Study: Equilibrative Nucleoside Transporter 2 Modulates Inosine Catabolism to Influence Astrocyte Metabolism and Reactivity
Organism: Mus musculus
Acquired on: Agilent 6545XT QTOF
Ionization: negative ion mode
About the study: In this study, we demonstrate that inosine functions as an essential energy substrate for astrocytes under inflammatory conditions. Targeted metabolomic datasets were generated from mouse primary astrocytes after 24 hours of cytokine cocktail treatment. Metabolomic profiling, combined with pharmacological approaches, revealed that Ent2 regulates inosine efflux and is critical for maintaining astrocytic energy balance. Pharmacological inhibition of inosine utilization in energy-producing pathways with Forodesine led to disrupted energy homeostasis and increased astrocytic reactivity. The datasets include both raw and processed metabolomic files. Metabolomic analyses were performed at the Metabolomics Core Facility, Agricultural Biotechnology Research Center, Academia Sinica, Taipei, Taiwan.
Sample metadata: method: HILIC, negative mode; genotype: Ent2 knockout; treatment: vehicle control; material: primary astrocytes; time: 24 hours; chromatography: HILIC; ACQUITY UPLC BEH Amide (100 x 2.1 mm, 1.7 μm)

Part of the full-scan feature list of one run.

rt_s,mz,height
7,83.0,1.2e3
8,98.9,2.2e4
8,100.9,6.0e3
31,73.0,4.4e2
49,695.3,7.7e2
49,165.0,7.5e2
49,250.1,4.9e2
50,389.3,1.1e4
50,59.0,7.9e3
50,222.9,3.2e3
50,374.2,1.1e3
50,293.2,8.5e2
50,434.3,8.2e2
51,265.1,1.6e3
51,473.2,7.3e2
53,451.9,1.7e3
53,568.9,4.5e2
54,215.9,6.4e3
54,217.9,3.7e3
54,198.9,2.9e3
54,200.9,1.6e3
54,449.9,1.5e3
54,453.9,8.1e2
54,219.9,6.4e2
55,255.2,3.6e3
55,320.8,1.2e3
55,322.8,1.2e3
55,199.2,1.1e3
55,324.8,5.4e2
56,336.8,6.6e2
56,338.8,6.4e2
58,217.0,8.6e2
58,173.0,5.9e2
59,157.0,5.2e2
60,119.0,7.8e2
63,69.0,9.7e3
70,199.2,4.5e2
71,219.9,4.8e2
71,215.9,4.4e3
71,217.9,2.9e3
71,200.9,1.1e3
71,456.8,6.6e2
71,449.9,6.4e2
72,198.9,2.0e3
72,451.9,6.9e2
72,220.9,2.3e4
72,454.9,5.0e2
72,344.8,4.1e2
73,222.9,1.3e4
73,67.0,1.2e4
73,236.9,3.8e3
73,238.9,2.6e3
73,224.9,1.7e3
73,100.9,1.1e6
73,83.0,2.4e5
73,85.0,6.3e4
73,69.0,4.0e3
73,240.9,5.3e2
74,98.9,3.7e6
74,354.0,6.0e2
74,114.0,7.9e3
74,249.0,2.4e3
75,59.0,1.6e3
75,255.2,2.7e3
75,113.0,7.8e2
75,283.3,7.2e2
76,62.0,6.7e3
76,77.0,3.2e3
76,141.0,1.4e3
76,183.9,8.2e2
76,227.1,5.9e2
76,201.0,5.5e2
76,57.0,4.7e2
76,229.0,5.4e3
76,344.0,3.4e3
76,199.2,3.0e3
77,146.0,1.2e3
77,75.0,5.5e3
77,500.3,3.3e3
77,134.0,1.3e3
78,316.9,1.8e3
78,318.9,1.2e3
82,242.2,4.2e2
85,171.1,4.0e2
87,229.0,5.7e2
87,78.9,1.0e3
88,80.9,1.1e3
88,344.0,8.3e2
89,148.0,5.3e2
90,130.0,2.5e3
90,240.0,1.1e3
90,80.0,9.6e2
90,208.0,6.6e2
91,124.0,3.5e3
91,241.0,1.2e3
91,239.0,2.2e4
92,71.0,4.5e2
93,119.0,7.3e2
102,134.0,1.9e3
104,141.0,1.3e3
110,135.0,1.8e3
110,121.0,1.0e3
110,77.0,4.5e2
111,95.0,6.4e2
112,198.0,7.4e3
112,94.9,1.2e3
112,146.0,7.6e2
112,233.0,7.0e2
113,92.9,2.3e3
113,200.0,2.2e3
113,166.0,2.1e3
113,135.0,1.8e3
113,237.0,1.1e3
113,189.0,1.0e3
113,88.0,5.7e2
113,136.9,5.4e2
113,258.9,3.4e3
113,257.9,6.0e2
113,181.0,5.7e2
114,199.0,1.6e3
114,97.0,1.9e3
115,53.0,4.2e2
125,199.0,8.7e2
126,257.9,8.8e2
126,100.0,8.2e2
126,99.9,6.1e2
126,232.9,5.9e2
126,203.0,4.7e2
127,258.9,3.8e3
127,83.0,1.7e4
127,146.0,1.5e3
127,134.9,1.2e3
127,94.9,1.1e3
128,98.9,2.5e5
128,100.9,6.0e4
128,85.0,4.1e3
128,92.9,2.2e3
128,136.9,4.9e2
129,219.0,4.4e2
129,118.0,4.9e2
130,67.0,9.4e2
131,157.0,1.2e3
132,100.0,5.7e2
132,164.1,7.7e2
135,146.0,6.7e2
136,89.0,8.0e2
138,355.1,6.9e2
141,159.1,1.5e3
142,260.1,4.1e3
142,216.1,2.0e3
143,329.1,5.0e2
144,218.1,1.8e3
145,130.1,2.1e3
145,141.0,6.2e2
145,65.0,5.2e2
149,117.0,9.2e2
149,134.1,7.3e2
149,72.0,7.2e2
149,236.0,4.3e2
149,199.0,4.3e2
149,153.0,4.2e2
149,214.0,5.2e4
149,197.0,1.6e3
149,451.0,5.2e2
149,140.0,4.7e2
149,127.0,4.2e2
149,89.0,4.0e2
152,151.0,4.1e3
152,217.0,6.7e2
152,108.0,4.0e2
152,328.0,1.2e4
152,148.0,9.6e2
153,219.0,9.3e2
153,334.1,8.8e2
153,212.0,7.7e2
155,128.0,8.0e3
155,237.1,4.2e3
155,146.0,5.4e2
155,165.0,9.9e2
155,98.0,4.1e2
156,121.0,3.2e3
159,59.0,4.5e2
159,173.0,4.3e2
160,77.0,1.2e3
162,146.0,1.4e3
162,190.0,6.6e2
165,249.0,1.9e3
171,59.0,7.6e2
172,352.1,3.6e3
172,141.0,4.8e2
172,206.0,4.1e2
175,180.1,6.1e2
175,67.0,4.2e2
176,116.1,1.0e3
179,271.0,2.1e3
180,237.1,1.4e3
181,128.0,4.0e3
183,124.0,1.4e5
183,80.0,5.4e4
183,249.0,3.7e3
184,146.0,4.7e2
184,499.0,4.7e2
185,84.0,4.8e2
187,114.1,1.3e3
187,217.0,1.1e3
189,77.0,2.0e3
189,181.1,9.0e2
189,201.0,8.4e2
190,249.0,1.8e3
191,135.0,5.4e2
191,173.0,7.9e2
191,154.9,6.0e2
191,187.1,5.4e2
194,95.0,8.2e2
194,252.9,4.1e2
195,119.0,4.2e3
195,350.9,7.7e2
195,448.8,6.7e2
195,546.8,6.3e2
195,392.9,3.0e3
195,141.0,2.7e3
195,294.9,1.8e3
195,159.0,8.7e2
196,490.9,1.9e3
196,115.0,1.5e3
196,394.9,8.1e2
196,644.8,7.1e2
196,742.8,6.9e2
196,492.9,6.2e2
196,840.7,4.6e2
196,744.8,4.4e2
197,686.8,5.8e3
197,588.8,3.7e3
197,310.9,3.0e3
197,590.8,1.5e3
197,508.9,1.3e3
197,312.9,6.3e2
197,408.9,4.8e3
197,506.9,4.0e3
197,688.8,2.7e3
197,785.8,7.6e2
197,903.7,4.5e2
198,786.8,2.4e3
198,883.8,6.1e2
198,646.9,3.5e4
198,606.9,1.0e3
198,983.7,5.3e2
199,784.8,4.6e3
199,690.8,4.9e2
199,884.8,2.0e3
199,788.8,5.5e2
200,980.7,3.6e3
200,982.7,2.9e3
200,1080.7,1.4e3
200,143.0,5.0e2
200,604.9,2.4e3
200,984.7,7.8e2
200,1079.7,4.9e2
201,744.9,2.9e4
201,882.8,3.3e3
201,1274.7,4.3e2
202,842.8,1.3e4
202,1082.7,4.8e2
202,1078.7,1.5e3
202,1178.7,8.2e2
202,1176.7,7.8e2
204,1059.7,4.1e2
205,646.9,5.2e4
205,1276.7,5.7e2
205,61.0,6.6e2
206,746.8,1.5e4
206,748.8,2.2e3
206,160.0,6.9e2
207,648.9,1.7e4
207,744.9,3.5e4
207,159.0,1.8e4
207,647.9,3.8e3
208,1089.8,4.2e2
209,747.9,1.5e3
210,255.0,2.6e4
210,844.8,8.8e3
210,451.9,5.4e3
210,990.8,4.8e2
211,158.0,1.0e4
211,257.0,2.8e3
211,1136.8,1.0e3
211,745.9,3.1e3
211,846.8,1.5e3
211,355.9,9.8e2
211,356.9,8.2e2
212,549.9,3.3e3
212,940.8,7.5e3
212,944.8,1.1e3
212,943.8,8.0e2
213,1334.7,5.3e2
213,1139.8,4.9e2
214,842.8,1.9e4
214,942.8,4.7e3
214,1040.8,2.3e3
214,1234.7,7.0e2
214,847.8,4.5e2
214,1284.7,4.1e2
214,118.1,4.1e2
214,352.9,1.1e5
214,452.9,2.0e4
214,550.9,1.2e4
214,256.0,1.3e3
214,1236.7,9.5e2
214,1137.8,6.2e2
214,1186.7,4.5e2
215,157.0,4.0e5
215,450.9,1.0e5
215,548.9,4.9e4
215,1038.8,3.1e3
215,552.9,1.2e3
215,1138.8,1.2e3
215,59.0,1.8e5
215,845.8,1.2e3
215,1042.8,6.5e2
215,1088.8,4.5e2
220,108.0,7.3e2
220,64.0,4.0e2
220,866.8,6.0e2
221,88.0,1.5e3
221,964.8,5.4e2
221,924.8,2.3e3
221,1024.8,8.4e2
221,130.1,4.2e2
221,1122.8,4.2e2
222,532.9,1.6e4
222,630.9,1.3e4
222,728.9,9.2e3
222,826.9,5.7e3
222,730.9,3.2e3
222,828.9,2.7e3
222,1022.8,1.2e3
222,670.8,8.5e2
222,768.8,6.5e2
222,572.9,4.9e2
222,434.9,3.9e4
222,337.0,3.6e4
222,239.0,2.0e4
222,614.9,1.1e4
222,712.9,8.0e3
222,810.9,5.4e3
222,714.9,2.2e3
222,908.9,2.0e3
222,1006.8,8.6e2
222,392.9,5.2e2
223,321.0,4.7e4
223,419.0,4.2e4
223,516.9,1.5e4
223,599.0,1.4e4
223,696.9,1.1e4
223,778.9,7.3e3
223,794.9,6.0e3
223,518.9,2.3e3
223,403.0,7.1e4
223,583.0,2.2e4
223,501.0,1.9e4
223,681.0,1.3e4
223,763.0,1.1e4
223,860.9,2.7e3
223,683.0,2.0e3
223,765.0,1.8e3
223,361.0,9.0e2
223,99.0,8.5e2
223,966.8,6.6e2
223,868.8,6.5e2
224,141.0,8.7e5
224,567.0,4.1e4
224,485.0,3.9e4
224,665.0,2.4e4
224,747.0,1.8e4
224,829.0,7.8e3
224,926.9,2.2e3
224,1009.0,1.4e3
224,1091.0,5.4e2
224,223.0,9.4e4
224,649.0,5.0e4
224,911.0,3.5e3
224,993.0,2.2e3
224,1075.0,8.6e2
225,305.0,2.1e5
225,731.0,3.7e4
225,813.0,1.4e4
225,895.0,5.7e3
225,977.0,3.1e3
225,1059.0,1.7e3
225,1239.0,4.1e2
225,969.0,4.1e2
225,387.0,2.7e5
225,469.0,1.4e5
225,551.0,8.7e4
225,633.0,8.1e4
225,715.0,5.1e4
225,797.0,1.4e4
225,879.0,4.5e3
225,345.0,2.5e3
225,961.0,2.3e3
